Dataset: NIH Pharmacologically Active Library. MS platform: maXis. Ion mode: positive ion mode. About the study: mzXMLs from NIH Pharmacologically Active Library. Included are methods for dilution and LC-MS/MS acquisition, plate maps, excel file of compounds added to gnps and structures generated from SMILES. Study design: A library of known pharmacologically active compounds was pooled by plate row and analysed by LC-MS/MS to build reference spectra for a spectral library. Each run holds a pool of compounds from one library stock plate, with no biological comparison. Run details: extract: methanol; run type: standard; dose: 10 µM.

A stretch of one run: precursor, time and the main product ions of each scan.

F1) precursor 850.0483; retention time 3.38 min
92.032 ... 14
101.991 ... 12
257.142 ... 14
276.979 ... 13
319.927 ... 12
324.923 ... 16
358.914 ... 11
359.956 ... 13
372.924 ... 11
406.257 ... 14
410.867 ... 17
431.963 ... 15
523.950 ... 13
563.962 ... 15
578.871 ... 11
583.987 ... 12
656.013 ... 13
675.989 ... 15
676.971 ... 15
677.733 ... 11
807.996 ... 100
809.012 ... 16

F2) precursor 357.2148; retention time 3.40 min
97.067 ... 35
102.094 ... 34
115.038 ... 31
116.072 ... 53
123.112 ... 47
143.094 ... 87
145.050 ... 40
145.086 ... 26
156.101 ... 29
159.063 ... 50
159.097 ... 47
162.076 ... 28
184.172 ... 30
187.057 ... 28
202.107 ... 66
203.114 ... 29
213.107 ... 36
216.122 ... 100
219.143 ... 41
232.123 ... 27
258.174 ... 30
324.220 ... 33

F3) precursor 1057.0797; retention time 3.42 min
133.982 ... 28
135.000 ... 30
136.075 ... 100
137.073 ... 20
189.050 ... 25
343.235 ... 26
343.404 ... 38
415.034 ... 22
438.834 ... 20
447.827 ... 24
491.857 ... 25
571.207 ... 17
654.740 ... 18
680.970 ... 18
686.748 ... 23
690.958 ... 19
740.599 ... 25
796.629 ... 16
881.931 ... 16
943.982 ... 89
977.940 ... 17
1039.995 ... 21

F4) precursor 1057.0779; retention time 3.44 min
133.984 ... 27
136.074 ... 60
161.018 ... 26
226.963 ... 36
441.431 ... 35
457.174 ... 29
482.391 ... 38
505.868 ... 23
700.049 ... 52
742.599 ... 24
746.922 ... 21
747.972 ... 26
779.176 ... 24
808.339 ... 35
856.069 ... 28
918.565 ... 33
939.121 ... 22
943.990 ... 100
945.010 ... 35
945.996 ... 21
949.316 ... 23
1052.710 ... 26

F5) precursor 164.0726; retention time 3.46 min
89.930 ... 54
93.096 ... 88
99.099 ... 100
101.112 ... 20
104.141 ... 42
114.046 ... 90
116.138 ... 47
117.049 ... 75
126.996 ... 75
138.050 ... 81
161.150 ... 76

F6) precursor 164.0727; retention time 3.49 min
79.918 ... 50
99.903 ... 51
101.109 ... 100
102.111 ... 49
106.063 ... 57
113.032 ... 57
116.972 ... 51
121.078 ... 55
123.997 ... 50
137.038 ... 67
139.041 ... 51
139.161 ... 52
140.046 ... 55
143.046 ... 52
161.876 ... 55
162.015 ... 55
164.071 ... 56

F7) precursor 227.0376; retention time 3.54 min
85.881 ... 6
86.051 ... 6
89.039 ... 9
105.073 ... 7
114.050 ... 6
128.043 ... 12
134.134 ... 8
137.044 ... 7
138.051 ... 6
140.055 ... 7
161.962 ... 6
163.022 ... 7
164.050 ... 30
165.052 ... 20
166.064 ... 6
167.067 ... 7
185.010 ... 8
191.063 ... 22
192.069 ... 100
193.072 ... 23
218.869 ... 7
227.036 ... 12

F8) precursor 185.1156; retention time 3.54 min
46.014 ... 10
50.068 ... 10
50.932 ... 11
63.896 ... 10
95.968 ... 12
98.981 ... 15
99.098 ... 11
101.107 ... 61
102.109 ... 27
116.978 ... 11
120.922 ... 10
123.999 ... 21
127.901 ... 11
132.901 ... 11
137.036 ... 10
138.049 ... 18
142.040 ... 11
160.048 ... 10
164.051 ... 100
165.056 ... 72
166.060 ... 22
181.077 ... 11

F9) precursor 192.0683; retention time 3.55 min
46.063 ... 24
47.016 ... 17
59.074 ... 21
71.039 ... 15
88.974 ... 18
115.040 ... 13
118.066 ... 7
138.029 ... 16
138.052 ... 12
140.052 ... 19
159.097 ... 13
161.906 ... 11
164.050 ... 74
165.050 ... 15
166.050 ... 10
170.072 ... 18
177.153 ... 10
178.879 ... 16
183.070 ... 12
192.068 ... 100

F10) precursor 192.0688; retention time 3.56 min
88.043 ... 16
104.049 ... 18
106.118 ... 27
117.977 ... 22
137.036 ... 24
139.046 ... 23
139.077 ... 20
141.957 ... 19
158.085 ... 22
161.125 ... 18
163.040 ... 14
164.051 ... 68
165.056 ... 64
165.082 ... 25
166.060 ... 19
169.090 ... 32
170.036 ... 21
176.137 ... 16
192.068 ... 100

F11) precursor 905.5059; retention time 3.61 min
133.007 ... 5
152.097 ... 4
182.851 ... 4
196.904 ... 4
269.018 ... 4
295.179 ... 5
317.093 ... 5
317.121 ... 5
317.162 ... 100
318.168 ... 46
329.799 ... 6
335.175 ... 17
336.180 ... 9
337.188 ... 5
381.413 ... 4
455.019 ... 5
562.927 ... 6
564.269 ... 6
576.848 ... 4
600.026 ... 4
692.675 ... 5

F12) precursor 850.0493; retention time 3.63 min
62.040 ... 17
107.971 ... 19
230.933 ... 25
267.926 ... 21
279.330 ... 23
279.852 ... 19
299.934 ... 17
319.931 ... 17
385.204 ... 16
400.952 ... 19
431.965 ... 19
452.751 ... 19
460.030 ... 19
563.964 ... 23
640.035 ... 21
662.970 ... 17
676.021 ... 17
676.988 ... 23
694.022 ... 18
808.000 ... 100
809.009 ... 41
809.930 ... 34

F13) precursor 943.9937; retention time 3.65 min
95.011 ... 52
133.986 ... 25
151.967 ... 27
156.946 ... 30
205.061 ... 29
412.940 ... 26
442.486 ... 32
448.383 ... 28
451.486 ... 41
457.179 ... 31
459.813 ... 35
463.045 ... 30
463.953 ... 26
480.496 ... 29
498.505 ... 42
536.780 ... 25
538.746 ... 32
541.771 ... 34
561.776 ... 27
677.970 ... 31
884.285 ... 25
943.997 ... 100

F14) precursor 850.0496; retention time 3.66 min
83.952 ... 13
171.021 ... 15
225.102 ... 16
234.753 ... 15
264.924 ... 12
299.923 ... 12
303.984 ... 12
452.832 ... 17
469.927 ... 14
471.957 ... 16
482.789 ... 13
483.034 ... 13
572.292 ... 14
583.949 ... 13
635.937 ... 14
656.019 ... 12
656.962 ... 15
657.003 ... 13
675.975 ... 20
808.003 ... 100
808.998 ... 45
810.007 ... 21

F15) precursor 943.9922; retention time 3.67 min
145.054 ... 17
209.119 ... 20
267.102 ... 16
306.863 ... 19
354.884 ... 20
356.881 ... 27
380.845 ... 17
395.989 ... 17
397.861 ... 15
424.978 ... 24
442.487 ... 18
458.077 ... 18
498.505 ... 15
499.496 ... 17
507.477 ... 22
538.871 ... 15
542.749 ... 20
616.909 ... 16
626.701 ... 16
645.959 ... 18
789.991 ... 22
943.998 ... 100

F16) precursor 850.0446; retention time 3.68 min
135.006 ... 16
173.996 ... 17
175.991 ... 18
211.020 ... 19
217.068 ... 15
243.934 ... 17
318.931 ... 16
319.931 ... 18
388.979 ... 15
422.892 ... 15
449.969 ... 15
471.974 ... 16
523.978 ... 21
543.953 ... 18
556.021 ... 17
583.977 ... 16
675.987 ... 38
694.014 ... 21
713.610 ... 16
807.999 ... 100
809.017 ... 31
811.012 ... 15

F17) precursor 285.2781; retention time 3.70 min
87.071 ... 43
107.082 ... 37
136.935 ... 40
168.064 ... 47
171.084 ... 39
175.077 ... 36
179.084 ... 37
179.975 ... 37
182.117 ... 46
183.099 ... 40
184.083 ... 37
186.046 ... 45
187.076 ... 46
200.115 ... 40
201.124 ... 100
202.132 ... 36
208.110 ... 46
209.102 ... 37
210.105 ... 35
211.113 ... 41
237.880 ... 46
256.148 ... 35

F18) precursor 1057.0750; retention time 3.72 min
136.073 ... 89
137.080 ... 27
554.896 ... 20
556.524 ... 27
629.949 ... 21
670.407 ... 28
673.084 ... 37
681.802 ... 25
690.796 ... 24
729.753 ... 21
756.823 ... 26
785.958 ... 25
787.806 ... 46
788.600 ... 23
802.014 ... 36
818.694 ... 23
827.172 ... 27
911.179 ... 23
923.011 ... 29
943.999 ... 100
944.960 ... 30
944.999 ... 45

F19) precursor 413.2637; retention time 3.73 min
105.065 ... 40
136.114 ... 41
140.114 ... 41
144.083 ... 66
163.073 ... 41
200.019 ... 51
233.115 ... 43
280.118 ... 70
300.101 ... 100
301.162 ... 41
302.109 ... 49
325.175 ... 41
328.119 ... 46
337.123 ... 41
348.182 ... 43
353.180 ... 73
359.677 ... 42
362.688 ... 41
367.182 ... 42
383.197 ... 88
392.197 ... 41
397.189 ... 46

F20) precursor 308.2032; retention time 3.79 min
101.026 ... 18
108.042 ... 15
109.085 ... 19
116.067 ... 16
117.063 ... 14
119.086 ... 21
133.057 ... 19
148.976 ... 22
169.875 ... 15
177.068 ... 17
180.084 ... 16
185.043 ... 14
196.114 ... 17
198.931 ... 13
202.116 ... 20
203.922 ... 18
207.118 ... 14
208.104 ... 17
210.130 ... 100
211.129 ... 22
236.139 ... 15
265.015 ... 16

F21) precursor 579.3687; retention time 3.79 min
84.989 ... 13
102.087 ... 12
133.977 ... 11
147.077 ... 14
173.102 ... 15
179.070 ... 10
188.071 ... 10
213.135 ... 14
215.113 ... 13
215.139 ... 28
225.915 ... 13
271.911 ... 10
272.201 ... 100
273.204 ... 23
277.105 ... 11
278.861 ... 9
340.879 ... 12
359.277 ... 10
388.963 ... 10
389.980 ... 10
407.984 ... 10
443.503 ... 10

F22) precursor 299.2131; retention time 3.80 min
78.094 ... 35
122.059 ... 41
141.072 ... 38
162.872 ... 58
169.080 ... 44
177.893 ... 41
181.092 ... 46
184.116 ... 48
184.945 ... 48
185.107 ... 41
186.127 ... 39
197.972 ... 40
198.134 ... 70
199.128 ... 46
212.139 ... 49
213.147 ... 41
222.114 ... 44
226.168 ... 41
241.132 ... 36
254.199 ... 39
268.007 ... 40
299.211 ... 100

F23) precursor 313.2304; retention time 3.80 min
51.081 ... 27
105.061 ... 36
134.157 ... 44
139.037 ... 26
147.091 ... 39
160.085 ... 36
161.957 ... 25
171.078 ... 87
181.106 ... 31
182.937 ... 27
213.125 ... 62
213.148 ... 35
215.141 ... 100
215.224 ... 26
218.145 ... 27
242.175 ... 33
248.102 ... 39
252.109 ... 39
272.205 ... 74
276.903 ... 31
281.068 ... 47
294.946 ... 33

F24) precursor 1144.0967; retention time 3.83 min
69.966 ... 24
107.965 ... 26
151.038 ... 20
158.964 ... 23
222.147 ... 20
223.093 ... 100
223.145 ... 20
224.162 ... 18
230.923 ... 23
402.847 ... 17
443.210 ... 19
446.707 ... 17
639.672 ... 22
769.848 ... 18
842.890 ... 20
842.947 ... 26
851.817 ... 19
852.090 ... 19
853.375 ... 19
935.831 ... 20
943.968 ... 41
944.015 ... 23

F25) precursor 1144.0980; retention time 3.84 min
112.958 ... 7
137.040 ... 10
162.966 ... 9
222.981 ... 10
223.035 ... 10
223.094 ... 100
224.096 ... 17
307.195 ... 9
498.056 ... 7
528.846 ... 8
598.647 ... 7
647.787 ... 10
652.150 ... 7
682.659 ... 11
750.996 ... 8
784.853 ... 8
848.655 ... 8
929.528 ... 9
943.998 ... 34
945.965 ... 8
975.514 ... 9
978.898 ... 8

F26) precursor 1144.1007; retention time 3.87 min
107.973 ... 22
135.004 ... 19
174.106 ... 20
221.077 ... 17
221.124 ... 12
223.095 ... 100
224.102 ... 14
225.096 ... 14
272.739 ... 19
474.923 ... 13
574.374 ... 28
587.928 ... 12
722.929 ... 12
726.428 ... 20
769.694 ... 13
825.638 ... 14
828.065 ... 14
849.118 ... 13
937.756 ... 13
943.980 ... 32
953.614 ... 13
1049.097 ... 13

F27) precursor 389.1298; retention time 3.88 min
120.058 ... 21
192.068 ... 13
218.081 ... 5
227.037 ... 6
253.049 ... 10
254.061 ... 4
255.049 ... 5
260.117 ... 6
280.066 ... 6
281.068 ... 5
296.095 ... 100
297.098 ... 19
298.094 ... 19

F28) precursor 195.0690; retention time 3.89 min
163.100 ... 6
164.049 ... 13
165.053 ... 9
191.062 ... 8
192.069 ... 100
193.071 ... 18

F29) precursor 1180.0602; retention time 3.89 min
131.864 ... 16
190.915 ... 12
190.948 ... 18
259.060 ... 100
260.058 ... 27
261.052 ... 14
281.205 ... 16
298.103 ... 13
350.153 ... 12
533.240 ... 11
591.781 ... 11
621.212 ... 11
678.988 ... 14
762.109 ... 12
797.685 ... 14
824.415 ... 13
888.284 ... 14
943.958 ... 32
943.997 ... 26
944.074 ... 15
944.166 ... 16
945.041 ... 11

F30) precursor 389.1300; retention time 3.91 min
120.058 ... 32
121.062 ... 5
122.055 ... 13
192.068 ... 15
227.042 ... 6
253.053 ... 6
254.060 ... 4
255.055 ... 5
281.069 ... 5
296.096 ... 100
297.097 ... 16
298.094 ... 21

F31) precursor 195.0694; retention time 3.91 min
120.054 ... 7
124.001 ... 6
163.098 ... 5
164.049 ... 10
165.056 ... 9
191.063 ... 13
192.068 ... 100
193.073 ... 17

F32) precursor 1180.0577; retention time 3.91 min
179.806 ... 12
209.033 ... 12
254.183 ... 12
259.057 ... 100
259.125 ... 19
260.064 ... 39
261.064 ... 11
263.197 ... 16
277.065 ... 13
542.035 ... 10
548.864 ... 11
568.337 ... 12
614.770 ... 13
619.794 ... 11
716.921 ... 11
836.246 ... 12
836.770 ... 15
857.222 ... 13
880.164 ... 15
943.979 ... 30
944.041 ... 20
946.993 ... 14

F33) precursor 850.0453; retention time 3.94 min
175.990 ... 30
226.960 ... 21
259.981 ... 19
262.716 ... 19
299.930 ... 15
300.927 ... 17
307.017 ... 17
309.964 ... 19
313.873 ... 22
313.947 ... 19
319.932 ... 20
341.813 ... 15
359.965 ... 17
408.950 ... 21
438.834 ... 17
451.941 ... 18
543.960 ... 26
567.910 ... 17
581.984 ... 17
596.647 ... 19
807.997 ... 100
850.047 ... 18

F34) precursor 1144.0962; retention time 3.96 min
63.904 ... 10
94.103 ... 10
131.921 ... 14
202.113 ... 12
222.919 ... 13
223.098 ... 100
224.092 ... 19
224.124 ... 12
227.077 ... 9
227.122 ... 9
482.859 ... 11
747.249 ... 10
748.032 ... 12
777.316 ... 12
811.942 ... 11
861.692 ... 10
887.471 ... 10
923.040 ... 10
943.992 ... 32
945.013 ... 12
950.598 ... 11
1081.119 ... 12

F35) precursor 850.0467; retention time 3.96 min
173.993 ... 22
177.060 ... 22
203.956 ... 26
210.965 ... 20
220.040 ... 28
247.839 ... 26
258.994 ... 21
338.073 ... 17
344.944 ... 24
359.955 ... 35
430.840 ... 18
434.695 ... 18
442.025 ... 24
471.963 ... 22
482.832 ... 17
569.044 ... 19
625.117 ... 17
675.982 ... 22
676.969 ... 21
806.834 ... 17
807.998 ... 100
808.992 ... 57

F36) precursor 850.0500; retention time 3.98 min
151.006 ... 13
217.963 ... 12
245.934 ... 11
259.061 ... 11
293.997 ... 12
432.954 ... 12
462.873 ... 12
508.867 ... 11
543.960 ... 12
562.851 ... 14
583.324 ... 11
585.677 ... 15
635.972 ... 14
655.965 ... 12
675.981 ... 21
693.994 ... 12
697.024 ... 13
777.399 ... 13
808.003 ... 100
808.135 ... 15
809.021 ... 16
809.114 ... 14

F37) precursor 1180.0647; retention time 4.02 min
102.029 ... 6
110.873 ... 6
147.005 ... 6
151.023 ... 6
171.923 ... 7
175.035 ... 6
176.060 ... 7
196.988 ... 8
217.084 ... 9
259.059 ... 100
260.057 ... 35
329.174 ... 8
456.872 ... 6
651.794 ... 8
747.727 ... 6
845.283 ... 7
865.757 ... 6
931.780 ... 6
943.903 ... 7
943.980 ... 28
944.987 ... 19
945.986 ... 11

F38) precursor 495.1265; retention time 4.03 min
76.978 ... 12
122.911 ... 10
139.152 ... 19
166.035 ... 12
227.828 ... 10
246.246 ... 12
259.056 ... 100
260.060 ... 23
261.064 ... 10
261.984 ... 11
262.136 ... 11
277.061 ... 14
288.204 ... 8
297.121 ... 10
297.237 ... 9
323.222 ... 10
329.008 ... 11
352.004 ... 12
389.308 ... 8
400.262 ... 17
409.259 ... 12
434.911 ... 16

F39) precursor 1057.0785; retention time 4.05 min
76.943 ... 20
106.849 ... 25
114.105 ... 28
136.077 ... 26
154.081 ... 19
197.085 ... 28
218.954 ... 23
239.100 ... 28
259.054 ... 31
275.279 ... 19
418.133 ... 21
506.817 ... 19
541.178 ... 29
551.763 ... 24
580.740 ... 34
607.331 ... 24
615.915 ... 21
759.957 ... 23
765.855 ... 31
789.996 ... 19
944.001 ... 100
946.007 ... 19

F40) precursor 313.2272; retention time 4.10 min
91.053 ... 52
102.851 ... 56
154.069 ... 63
168.083 ... 55
170.106 ... 56
171.076 ... 49
184.117 ... 63
185.120 ... 100
188.915 ... 64
188.956 ... 69
196.108 ... 64
196.128 ... 60
202.102 ... 56
211.090 ... 60
212.104 ... 60
212.136 ... 76
212.170 ... 70
225.039 ... 58
227.128 ... 56
241.179 ... 49
286.914 ... 57
294.963 ... 54

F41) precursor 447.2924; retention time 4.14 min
123.988 ... 22
128.959 ... 37
130.092 ... 25
145.038 ... 29
186.111 ... 20
204.104 ... 17
205.021 ... 29
205.106 ... 35
219.104 ... 19
221.030 ... 19
227.140 ... 19
244.930 ... 27
270.041 ... 12
292.130 ... 20
302.216 ... 22
335.134 ... 22
345.251 ... 17
352.406 ... 26
354.892 ... 14
359.243 ... 21
445.244 ... 29
447.293 ... 100

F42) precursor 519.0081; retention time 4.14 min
151.805 ... 41
163.109 ... 31
195.118 ... 48
203.107 ... 44
206.917 ... 37
215.058 ... 35
246.187 ... 43
271.138 ... 40
288.129 ... 53
307.118 ... 46
321.921 ... 48
349.926 ... 45
357.920 ... 38
372.886 ... 36
389.002 ... 35
395.483 ... 100
432.780 ... 41
433.945 ... 43
441.117 ... 34
453.963 ... 40
475.943 ... 37
490.300 ... 34

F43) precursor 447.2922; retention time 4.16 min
102.095 ... 25
153.825 ... 16
159.082 ... 19
176.153 ... 29
202.099 ... 26
210.056 ... 21
212.091 ... 22
272.151 ... 25
280.995 ... 11
284.163 ... 17
293.117 ... 17
312.059 ... 13
313.217 ... 21
331.171 ... 27
340.908 ... 25
363.165 ... 16
380.212 ... 20
406.318 ... 16
447.295 ... 100

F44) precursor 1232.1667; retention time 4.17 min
138.128 ... 28
242.033 ... 29
308.123 ... 24
311.162 ... 68
312.155 ... 28
315.235 ... 39
341.243 ... 29
466.112 ... 31
697.366 ... 29
698.885 ... 40
705.198 ... 32
722.672 ... 28
884.569 ... 31
922.004 ... 26
930.796 ... 42
943.990 ... 100
945.003 ... 25
945.995 ... 26
952.870 ... 28
996.261 ... 26
1037.487 ... 26
1229.016 ... 24

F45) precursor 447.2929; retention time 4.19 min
103.998 ... 62
115.090 ... 61
137.061 ... 100
158.122 ... 45
158.982 ... 55
160.108 ... 61
186.989 ... 65
192.105 ... 64
216.131 ... 74
228.122 ... 47
281.699 ... 53
294.919 ... 50
313.206 ... 52
318.846 ... 50
320.932 ... 74
358.218 ... 44
360.251 ... 79
366.785 ... 65
382.798 ... 67
396.211 ... 44
414.843 ... 65
445.236 ... 53

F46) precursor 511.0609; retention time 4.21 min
147.133 ... 14
148.049 ... 14
150.174 ... 20
160.063 ... 20
210.061 ... 14
216.746 ... 17
216.948 ... 90
216.984 ... 13
230.908 ... 12
257.101 ... 16
258.907 ... 12
286.918 ... 20
292.028 ... 17
346.154 ... 18
351.884 ... 16
352.003 ... 100
352.052 ... 13
353.008 ... 25
354.378 ... 13
399.439 ... 14
424.026 ... 17
452.032 ... 26

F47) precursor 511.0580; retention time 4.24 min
83.077 ... 22
83.955 ... 18
109.939 ... 17
139.009 ... 17
216.950 ... 100
216.979 ... 17
217.949 ... 18
277.145 ... 23
285.178 ... 27
295.199 ... 17
296.186 ... 19
313.200 ... 17
351.003 ... 22
352.004 ... 79
353.017 ... 27
393.013 ... 19
408.990 ... 22
409.018 ... 19
415.131 ... 16
452.030 ... 22
480.007 ... 24
511.063 ... 18

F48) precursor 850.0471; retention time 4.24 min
175.987 ... 13
182.972 ... 11
201.113 ... 11
219.234 ... 12
221.951 ... 11
222.984 ... 13
271.193 ... 11
329.250 ... 11
349.197 ... 12
362.851 ... 14
439.856 ... 11
440.988 ... 11
523.955 ... 16
543.963 ... 17
563.993 ... 14
569.320 ... 11
631.753 ... 11
741.569 ... 11
807.998 ... 100
808.118 ... 12
808.226 ... 14
808.982 ... 16

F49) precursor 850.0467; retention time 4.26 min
92.035 ... 24
136.072 ... 19
248.924 ... 14
302.926 ... 14
368.010 ... 16
388.987 ... 14
391.974 ... 20
398.886 ... 14
400.959 ... 14
429.961 ... 19
451.748 ... 16
523.950 ... 17
559.010 ... 15
610.460 ... 18
635.405 ... 18
636.007 ... 22
663.431 ... 15
675.972 ... 19
675.988 ... 18
769.009 ... 15
807.999 ... 100
809.003 ... 35

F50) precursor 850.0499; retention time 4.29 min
90.982 ... 21
202.237 ... 18
227.930 ... 18
237.104 ... 18
248.908 ... 21
248.930 ... 25
250.925 ... 19
282.137 ... 21
302.099 ... 19
340.941 ... 19
410.972 ... 17
431.969 ... 23
433.936 ... 20
490.732 ... 18
596.399 ... 17
604.686 ... 19
655.973 ... 17
678.946 ... 21
807.994 ... 100
808.997 ... 39
809.012 ... 26
810.002 ... 18

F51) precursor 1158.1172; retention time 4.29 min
155.965 ... 16
201.923 ... 18
206.022 ... 15
236.032 ... 16
237.110 ... 100
237.162 ... 18
238.116 ... 50
239.090 ... 15
241.119 ... 30
263.139 ... 17
399.462 ... 15
413.243 ... 12
445.362 ... 15
544.136 ... 13
642.796 ... 18
716.974 ... 12
869.192 ... 16
943.944 ... 17
943.994 ... 33
945.958 ... 12
947.636 ... 18
1005.352 ... 11

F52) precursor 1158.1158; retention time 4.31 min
63.945 ... 10
148.141 ... 11
190.222 ... 10
194.004 ... 11
233.230 ... 13
237.110 ... 100
260.125 ... 11
288.158 ... 11
339.025 ... 12
478.821 ... 9
532.187 ... 12
555.776 ... 11
577.785 ... 14
633.279 ... 14
727.989 ... 10
796.184 ... 10
854.118 ... 9
895.529 ... 11
911.886 ... 11
934.831 ... 12
943.984 ... 18
1022.278 ... 10

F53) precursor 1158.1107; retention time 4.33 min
51.023 ... 7
89.894 ... 6
120.070 ... 7
135.006 ... 10
154.096 ... 6
237.110 ... 100
238.112 ... 20
239.904 ... 6
257.082 ... 6
278.057 ... 6
286.176 ... 8
385.243 ... 6
566.720 ... 6
643.816 ... 6
767.723 ... 7
777.643 ... 8
805.714 ... 6
845.074 ... 7
929.059 ... 10
944.002 ... 17
965.666 ... 7
1020.523 ... 7

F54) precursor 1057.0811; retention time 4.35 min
132.990 ... 34
135.002 ... 47
135.025 ... 45
136.073 ... 100
159.075 ... 53
301.207 ... 47
451.955 ... 32
468.999 ... 31
593.918 ... 32
621.093 ... 46
676.744 ... 34
733.417 ... 38
748.636 ... 54
761.400 ... 33
777.621 ... 45
787.688 ... 40
827.440 ... 31
941.012 ... 33
943.981 ... 82
944.064 ... 49
946.050 ... 44
947.000 ... 41

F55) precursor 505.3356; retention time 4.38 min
54.033 ... 38
149.024 ... 41
186.924 ... 51
205.163 ... 60
216.271 ... 41
252.206 ... 48
288.927 ... 40
293.035 ... 40
298.924 ... 61
303.931 ... 33
314.807 ... 37
315.200 ... 38
323.236 ... 53
333.100 ... 34
360.239 ... 34
396.971 ... 42
406.249 ... 47
416.669 ... 46
428.830 ... 44
481.752 ... 47
495.102 ... 41
505.337 ... 100

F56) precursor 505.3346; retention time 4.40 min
149.022 ... 5
211.006 ... 6
250.166 ... 9
254.884 ... 10
255.037 ... 8
259.914 ... 7
261.981 ... 10
296.925 ... 13
314.289 ... 8
314.853 ... 7
315.306 ... 7
315.864 ... 6
324.213 ... 6
352.884 ... 11
359.314 ... 8
368.892 ... 9
409.787 ... 6
424.264 ... 6
426.246 ... 12
446.858 ... 7
499.812 ... 7
505.334 ... 100

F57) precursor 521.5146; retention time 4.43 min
124.128 ... 40
134.939 ... 34
150.970 ... 53
167.935 ... 38
183.074 ... 36
186.943 ... 50
197.127 ... 41
200.926 ... 37
228.919 ... 38
240.860 ... 33
273.170 ... 44
283.831 ... 42
285.877 ... 33
346.920 ... 36
350.865 ... 35
355.803 ... 50
374.802 ... 32
377.876 ... 50
395.487 ... 35
395.874 ... 33
453.954 ... 37
519.309 ... 100

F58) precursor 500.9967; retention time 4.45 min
194.035 ... 91
202.105 ... 100
245.151 ... 55
251.187 ... 68
313.196 ... 92
314.981 ... 53
327.069 ... 98
332.175 ... 34
357.141 ... 51
373.055 ... 74
392.149 ... 100
395.031 ... 77
414.973 ... 70
421.142 ... 55
472.800 ... 70
493.275 ... 81
493.315 ... 60

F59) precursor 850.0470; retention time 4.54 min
107.971 ... 15
227.942 ... 13
299.196 ... 13
310.984 ... 14
346.917 ... 13
350.138 ... 15
411.929 ... 14
431.947 ... 13
471.053 ... 21
506.182 ... 21
543.953 ... 25
555.190 ... 15
629.389 ... 17
649.074 ... 15
655.970 ... 22
675.980 ... 13
675.993 ... 13
698.012 ... 14
799.738 ... 14
808.004 ... 100
808.265 ... 15
809.001 ... 29

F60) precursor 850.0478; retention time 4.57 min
158.972 ... 10
175.989 ... 13
245.008 ... 9
245.929 ... 10
256.957 ... 10
301.884 ... 11
308.089 ... 9
342.173 ... 11
382.015 ... 15
383.211 ... 10
432.960 ... 11
471.952 ... 12
499.163 ... 10
523.983 ... 11
532.918 ... 13
563.962 ... 10
579.030 ... 11
675.980 ... 21
676.030 ... 10
808.000 ... 100
808.987 ... 29
810.026 ... 11

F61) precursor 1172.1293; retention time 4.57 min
152.913 ... 13
163.124 ... 10
175.048 ... 11
206.060 ... 8
240.092 ... 8
246.221 ... 8
249.295 ... 8
250.840 ... 11
251.125 ... 100
252.129 ... 24
253.131 ... 9
303.193 ... 11
314.190 ... 8
525.442 ... 8
566.616 ... 8
792.236 ... 9
865.986 ... 11
868.811 ... 8
908.249 ... 11
943.995 ... 28
944.985 ... 8
1128.683 ... 8

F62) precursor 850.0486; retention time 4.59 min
88.013 ... 11
158.969 ... 11
193.995 ... 13
201.830 ... 10
219.007 ... 14
225.093 ... 23
233.988 ... 12
288.004 ... 11
319.942 ... 12
329.991 ... 17
448.804 ... 13
459.893 ... 10
510.008 ... 11
547.987 ... 10
637.971 ... 11
675.983 ... 33
676.961 ... 13
695.989 ... 10
771.904 ... 11
807.998 ... 100
809.004 ... 25
809.013 ... 13

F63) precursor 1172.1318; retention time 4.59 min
91.087 ... 9
156.971 ... 8
157.065 ... 7
206.037 ... 8
230.808 ... 8
249.141 ... 6
250.168 ... 5
250.934 ... 6
251.125 ... 100
251.165 ... 6
251.206 ... 8
252.129 ... 23
253.136 ... 17
259.154 ... 7
539.901 ... 7
576.269 ... 5
647.943 ... 6
719.641 ... 6
821.320 ... 7
858.662 ... 7
874.516 ... 6
943.992 ... 14
